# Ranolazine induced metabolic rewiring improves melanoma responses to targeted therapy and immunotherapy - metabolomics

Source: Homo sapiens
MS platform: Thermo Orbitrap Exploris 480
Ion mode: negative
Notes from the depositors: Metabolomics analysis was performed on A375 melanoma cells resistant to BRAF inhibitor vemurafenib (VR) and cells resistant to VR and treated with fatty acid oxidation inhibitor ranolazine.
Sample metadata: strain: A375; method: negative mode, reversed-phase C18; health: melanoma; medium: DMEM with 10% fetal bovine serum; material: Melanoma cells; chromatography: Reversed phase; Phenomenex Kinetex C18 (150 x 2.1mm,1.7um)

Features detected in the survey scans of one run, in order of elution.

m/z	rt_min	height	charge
650.968	0.74	2.0e5	-
115.076	0.74	1.8e5	-
717.977	0.74	1.7e5	-
746.986	0.74	1.7e5	-
468.946	0.74	1.6e5	-
567.028	0.74	1.4e5	-
538.996	0.74	7.8e4	-
227.401	0.74	5.7e5	-
874.974	0.74	2.5e5	-
818.968	0.74	1.6e5	-
754.973	0.75	2.4e5	-
778.992	0.75	2.4e5	-
142.975	0.75	2.1e5	-
657.976	0.75	1.8e5	-
928.925	0.75	1.6e5	-
148.044	0.75	2.2e5	-
644.940	0.75	1.4e5	-
649.029	0.75	1.3e5	-
765.945	0.75	1.1e5	-
156.991	0.75	6.3e5	-
262.070	0.75	3.4e5	-
524.996	0.75	2.9e5	-
113.993	0.75	2.1e5	-
414.961	0.75	1.3e5	-
708.948	0.75	1.0e5	-
294.094	0.76	4.7e5	-
376.097	0.76	4.4e5	-
649.989	0.76	4.0e5	-
709.979	0.76	3.0e5	-
601.979	0.76	2.7e5	-
731.992	0.76	2.6e5	2
628.983	0.76	1.9e5	-
553.012	0.76	1.9e5	-
736.965	0.76	1.9e5	-
572.959	0.76	1.9e5	-
904.964	0.76	1.8e5	-
777.967	0.76	1.7e5	-
669.956	0.76	1.6e5	-
847.988	0.76	1.6e5	-
213.094	0.76	1.6e5	-
594.990	0.76	1.6e5	-
942.941	0.76	1.5e5	-
643.483	0.76	1.5e5	-
496.010	0.76	1.4e5	-
765.985	0.76	1.4e5	-
662.949	0.76	1.3e5	-
807.991	0.76	1.3e5	-
837.955	0.76	1.3e5	-
846.980	0.76	1.3e5	-
606.998	0.76	9.1e4	-
821.003	0.76	7.1e5	-
227.399	0.76	6.6e5	-
591.025	0.76	5.9e5	-
442.993	0.76	4.0e5	-
480.991	0.76	3.9e5	-
740.958	0.76	2.9e5	-
970.993	0.76	2.8e5	-
813.995	0.76	2.5e5	-
615.994	0.76	2.4e5	2
702.970	0.76	2.3e5	-
732.971	0.76	2.2e5	-
586.974	0.76	1.9e5	2
789.946	0.76	1.8e5	-
918.980	0.76	1.8e5	-
582.980	0.76	1.4e5	-
966.959	0.76	1.4e5	-
635.974	0.76	1.4e5	-
385.008	0.76	1.3e5	-
469.040	0.76	1.3e5	-
614.950	0.76	1.3e5	-
893.962	0.76	1.2e5	-
785.954	0.76	1.1e5	-
696.989	0.77	4.6e5	1
672.971	0.77	4.3e5	-
844.964	0.77	4.3e5	-
360.990	0.77	4.1e5	-
658.955	0.77	3.5e5	1
792.972	0.77	3.5e5	-
912.951	0.77	3.5e5	-
710.969	0.77	3.4e5	-
682.973	0.77	3.4e5	-
627.976	0.77	2.9e5	-
743.973	0.77	2.8e5	-
620.966	0.77	2.8e5	1
926.967	0.77	2.7e5	-
613.960	0.77	2.4e5	-
673.950	0.77	1.7e5	-
471.991	0.77	1.6e5	-
773.973	0.77	1.5e5	-
814.975	0.77	1.5e5	-
684.485	0.77	1.5e5	-
616.974	0.77	1.4e5	-
568.964	0.77	1.4e5	-
545.973	0.77	1.3e5	-
750.980	0.77	1.1e5	-
744.474	0.77	1.0e5	-
456.008	0.77	7.0e4	-
590.968	0.77	5.5e5	-
398.987	0.77	4.1e5	-
577.010	0.77	4.1e5	-
576.952	0.77	4.0e5	-
748.945	0.77	3.9e5	-
661.970	0.77	3.3e5	-
764.977	0.77	2.7e5	-
567.986	0.77	2.6e5	-
654.962	0.77	2.6e5	-
784.975	0.77	2.5e5	-
668.977	0.77	2.1e5	-
722.967	0.77	2.0e5	-
780.000	0.77	2.0e5	-
802.953	0.77	2.0e5	-
822.961	0.77	1.9e5	-
681.964	0.77	1.9e5	-
414.006	0.77	1.6e5	-
698.948	0.77	1.6e5	-
952.943	0.77	1.5e5	-
647.954	0.77	1.5e5	-
751.962	0.77	1.3e5	-
662.471	0.77	1.3e5	-
859.970	0.77	1.2e5	-
628.966	0.78	5.4e5	1
762.961	0.78	3.9e5	1
508.965	0.78	3.1e5	-
145.963	0.78	3.0e5	-
428.977	0.78	2.6e5	-
816.932	0.78	2.0e5	-
734.930	0.78	2.0e5	-
826.955	0.78	1.8e5	-
658.976	0.78	1.5e5	-
797.934	0.78	1.4e5	-
538.964	0.78	1.3e5	-
741.938	0.78	9.4e4	-
546.962	0.78	6.1e5	-
830.948	0.78	3.7e5	-
346.974	0.78	2.1e5	-
898.935	0.78	1.9e5	-
510.980	0.78	1.8e5	-
870.940	0.78	1.8e5	-
640.964	0.78	1.7e5	-
674.957	0.78	1.7e5	-
587.982	0.78	1.6e5	-
860.995	0.78	1.6e5	-
707.944	0.78	1.6e5	-
480.933	0.78	1.3e5	-
606.953	0.78	1.2e5	-
384.972	0.78	1.2e5	-
693.946	0.78	1.1e5	-
397.975	0.78	1.0e5	-
856.924	0.78	7.5e4	-
614.986	0.79	7.0e5	-
666.942	0.79	4.6e5	-
346.019	0.79	3.6e5	-
428.022	0.79	2.9e5	-
633.956	0.79	2.9e5	-
703.950	0.79	2.0e5	-
712.963	0.79	2.0e5	-
551.953	0.79	1.9e5	-
648.951	0.79	1.4e5	-
749.949	0.79	1.4e5	-
936.912	0.79	1.3e5	-
760.926	0.79	1.2e5	-
719.925	0.79	1.2e5	-
130.051	0.79	9.7e4	-
645.937	0.79	9.7e4	-
737.945	0.79	7.7e4	-
607.950	0.79	1.2e5	-
715.959	0.79	1.1e5	-
756.932	0.79	1.1e5	-
686.938	0.79	1.1e5	-
801.928	0.79	9.7e4	-
185.155	0.79	9.3e4	-
316.984	0.79	5.3e5	-
579.966	0.79	3.3e5	-
426.961	0.79	2.7e5	-
695.964	0.79	2.0e5	-
884.957	0.79	1.7e5	-
720.950	0.79	1.6e5	-
674.929	0.79	1.4e5	-
654.921	0.79	1.2e5	-
641.943	0.79	1.1e5	-
868.925	0.79	1.1e5	-
626.947	0.79	1.1e5	-
680.958	0.80	4.9e5	-
598.955	0.80	4.1e5	1
494.949	0.80	2.6e5	-
854.909	0.80	2.0e5	-
616.945	0.80	1.9e5	-
630.960	0.80	1.9e5	-
278.987	0.80	1.7e5	-
591.947	0.80	1.6e5	-
625.941	0.80	1.5e5	-
587.953	0.80	1.2e5	-
466.975	0.80	1.2e5	-
846.922	0.80	1.1e5	-
113.989	0.80	1.1e5	-
758.891	0.80	1.1e5	-
652.945	0.80	1.0e5	-
633.928	0.80	1.0e5	-
496.964	0.80	6.4e4	-
532.983	0.80	6.4e5	1
600.971	0.80	5.1e5	-
668.958	0.80	1.9e5	-
548.957	0.80	1.9e5	-
772.906	0.80	1.6e5	-
534.941	0.80	1.5e5	-
704.919	0.80	1.5e5	-
696.932	0.80	1.5e5	-
562.937	0.80	1.5e5	-
614.927	0.80	1.4e5	-
667.948	0.80	1.2e5	-
685.931	0.80	1.1e5	-
572.939	0.80	1.1e5	-
165.028	0.80	1.1e5	-
653.926	0.80	8.8e4	-
922.896	0.80	8.3e4	-
332.958	0.80	6.1e4	-
518.967	0.81	5.3e5	1
584.939	0.81	3.6e5	1
638.947	0.81	2.2e5	-
412.946	0.81	2.1e5	-
531.957	0.81	1.9e5	-
142.996	0.81	1.4e5	-
706.935	0.81	1.4e5	-
786.922	0.81	1.2e5	-
592.954	0.81	1.1e5	-
764.919	0.81	1.0e5	-
730.896	0.81	9.5e4	-
659.935	0.81	9.2e4	-
894.902	0.81	7.7e4	-
547.966	0.81	7.3e4	-
196.983	0.81	6.4e4	-
586.955	0.81	2.7e5	-
592.926	0.81	1.1e5	-
426.022	0.81	7.3e4	-
464.959	0.82	4.2e5	-
532.947	0.82	1.6e5	-
577.931	0.82	8.4e4	-
662.908	0.82	8.1e4	-
652.927	0.82	1.8e5	-
690.903	0.82	1.7e5	-
682.916	0.82	1.1e5	-
386.943	0.82	9.2e4	-
640.906	0.82	7.7e4	-
225.024	0.82	5.6e4	-
315.972	0.83	7.9e4	-
451.983	0.83	7.4e4	-
668.901	0.83	5.7e4	-
596.920	0.83	6.4e4	-
788.880	0.83	5.9e4	-
382.956	0.84	3.8e5	-
504.952	0.84	2.8e5	-
234.981	0.84	2.1e5	-
152.978	0.84	1.8e5	-
262.070	0.84	5.8e4	-
494.923	0.84	5.5e4	-
250.000	0.84	5.5e4	-
354.961	0.84	5.1e5	1
436.964	0.84	4.7e5	-
516.952	0.84	3.2e5	-
502.936	0.84	3.0e5	-
344.958	0.84	2.3e5	-
556.944	0.84	1.3e5	-
248.939	0.84	1.3e5	-
302.948	0.84	1.2e5	-
540.913	0.84	1.1e5	-
600.913	0.84	1.1e5	-
622.916	0.84	9.9e4	1
518.910	0.84	9.7e4	-
452.938	0.84	9.7e4	-
450.923	0.84	9.1e4	-
638.911	0.84	7.7e4	-
632.862	0.84	7.1e4	-
334.086	0.84	6.4e4	-
596.901	0.84	6.2e4	-
233.969	0.84	5.9e4	-
624.874	0.84	5.4e4	-
286.974	0.84	6.3e5	-
450.980	0.84	5.5e5	-
570.924	0.84	2.0e5	-
624.932	0.84	1.6e5	-
608.900	0.84	1.5e5	-
474.941	0.84	1.4e5	-
450.944	0.84	1.4e5	-
466.954	0.84	1.3e5	-
384.951	0.84	1.1e5	-
684.932	0.84	6.0e4	-
426.935	0.84	5.4e4	-
368.977	0.85	5.6e5	1
227.401	0.85	2.1e5	-
542.929	0.85	1.6e5	-
454.930	0.85	9.8e4	-
131.091	0.85	7.8e4	-
87.020	0.85	6.0e4	-
248.054	0.85	6.0e4	-
362.081	0.85	5.9e4	-
504.894	0.85	5.4e4	-
610.916	0.85	1.0e5	-
304.940	0.85	9.1e4	-
238.994	0.85	6.0e4	-
498.902	0.86	6.6e4	-
318.055	0.86	6.2e4	-
352.945	0.86	3.1e5	-
434.949	0.86	2.6e5	-
422.949	0.86	2.1e5	-
252.083	0.86	1.5e5	-
330.943	0.86	1.5e5	-
594.885	0.86	9.0e4	-
416.089	0.86	6.1e4	-
262.955	0.87	2.0e5	-
238.067	0.87	8.6e4	-
368.919	0.87	8.6e4	-
566.890	0.87	8.0e4	-
520.926	0.87	7.9e4	-
648.893	0.87	7.1e4	-
354.904	0.87	6.6e4	-
287.977	0.87	5.7e4	-
75.009	0.88	5.3e5	-
300.953	0.88	3.1e5	-
406.917	0.88	1.3e5	-
170.080	0.88	1.1e5	-
71.014	0.88	9.4e4	-
370.935	0.88	8.4e4	-
512.881	0.88	8.1e4	-
458.910	0.88	7.7e4	-
420.933	0.88	2.6e5	-
286.916	0.88	7.8e4	-
408.933	0.88	7.7e4	-
550.858	0.88	6.7e4	-
272.958	0.89	4.4e5	-
488.920	0.89	1.5e5	-
460.925	0.89	1.4e5	-
288.932	0.89	7.9e4	-
316.927	0.89	7.3e4	-
416.899	0.89	5.4e4	-
270.942	0.89	3.0e5	-
218.950	0.89	2.8e5	-
310.935	0.89	1.8e5	-
392.938	0.89	1.7e5	-
256.927	0.89	1.6e5	-
204.971	0.89	8.0e5	-
94.981	0.89	1.3e5	-
528.913	0.89	1.1e5	-
220.945	0.89	9.0e4	-
446.910	0.89	8.9e4	-
176.984	0.89	6.4e4	-
482.871	0.89	5.6e4	-
97.041	0.90	2.2e5	-
162.960	0.90	2.2e5	-
340.945	0.90	1.9e5	-
526.897	0.90	1.3e5	-
188.939	0.90	1.1e5	-
296.919	0.90	1.0e5	-
324.914	0.90	9.3e4	-
99.009	0.90	8.6e4	-
164.978	0.90	8.2e4	-
362.891	0.90	6.0e4	-
182.989	0.90	1.3e5	-
398.930	0.90	9.1e4	-
556.908	0.90	8.6e4	-
244.963	0.90	8.0e4	-
436.907	0.90	7.7e4	-
78.919	0.90	6.5e4	-
134.047	0.90	6.4e4	-
338.930	0.91	2.4e5	-
378.922	0.91	1.3e5	-
490.936	0.91	1.0e5	-
376.907	0.91	1.0e5	-
228.932	0.92	1.6e5	-
444.894	0.92	7.6e4	-
74.962	0.92	6.1e4	-
84.028	0.92	1.0e5	-
99.008	0.92	7.0e4	-
222.937	0.93	7.9e4	-
484.887	0.93	6.1e4	-
164.072	0.93	4.2e5	-
190.955	0.93	3.7e5	-
258.942	0.93	1.5e5	-
286.937	0.93	8.1e4	-
130.087	0.93	5.7e5	-
100.986	0.93	1.8e5	-
206.929	0.93	6.7e4	-
474.905	0.93	6.3e4	-
142.020	0.94	6.0e5	-
230.948	0.95	5.6e4	-
290.924	0.96	5.7e4	-
162.893	0.96	6.4e4	-
84.991	0.97	6.4e5	-
121.030	0.98	2.4e5	1
227.400	0.98	1.3e5	-
99.009	0.98	7.1e4	-
75.009	0.98	4.0e5	-
129.092	0.99	1.6e5	-
75.009	1.01	4.0e5	-
99.009	1.01	7.5e4	-
368.940	1.02	1.2e5	-
317.977	1.04	9.9e4	-
89.024	1.05	6.0e5	-
99.009	1.05	6.7e4	-
101.024	1.06	3.2e5	-
84.991	1.07	4.2e5	-
